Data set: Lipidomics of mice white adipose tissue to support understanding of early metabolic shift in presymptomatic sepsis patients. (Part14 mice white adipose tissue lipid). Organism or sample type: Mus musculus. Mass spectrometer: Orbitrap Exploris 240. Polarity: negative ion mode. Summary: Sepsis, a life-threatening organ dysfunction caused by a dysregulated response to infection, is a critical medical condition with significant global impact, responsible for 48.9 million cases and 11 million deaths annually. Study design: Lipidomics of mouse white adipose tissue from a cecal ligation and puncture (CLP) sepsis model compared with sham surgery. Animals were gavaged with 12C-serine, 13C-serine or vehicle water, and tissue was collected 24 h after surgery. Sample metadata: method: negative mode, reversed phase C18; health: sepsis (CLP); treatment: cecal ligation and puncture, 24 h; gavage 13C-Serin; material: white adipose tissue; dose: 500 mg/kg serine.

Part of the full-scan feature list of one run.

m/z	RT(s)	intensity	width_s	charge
714.581	788	3.3e5	8	1
593.122	789	7.1e5	5	1
776.559	789	4.9e5	5	1
310.931	789	1.6e5	37	-
378.918	789	1.5e5	35	-
800.625	789	4.8e5	5	-
339.200	789	3.5e5	20	-
952.625	789	2.4e5	3	-
1216.103	790	5.2e5	6	1
1195.155	790	4.8e5	5	-
1248.169	790	2.8e5	5	-
727.627	790	2.7e5	6	-
805.643	790	2.5e5	4	-
831.659	790	2.1e5	3	-
714.544	791	8.3e5	5	1
858.622	791	8.2e5	6	1
203.074	791	6.1e5	5	-
1238.140	791	4.4e5	5	1
1139.153	791	3.9e5	5	1
868.606	791	3.1e5	8	-
1212.263	791	2.6e5	5	-
1213.252	791	2.5e5	6	1
1143.155	791	2.3e5	6	-
1214.104	791	2.3e5	3	1
1125.268	791	7.5e5	5	1
948.516	791	3.7e5	5	1
870.500	791	3.5e5	4	-
1249.172	791	3.5e5	5	1
201.071	791	3.3e5	5	-
227.493	791	2.7e5	5	-
890.483	791	2.4e5	4	-
1124.268	791	2.3e5	5	-
1072.457	791	2.0e5	6	-
716.595	791	2.0e5	9	-
1257.147	791	2.0e5	5	-
878.208	791	2.0e5	3	-
1211.161	791	1.5e5	5	-
1115.210	792	1.1e6	5	-
880.529	792	8.4e5	5	1
1116.198	792	6.4e5	2	-
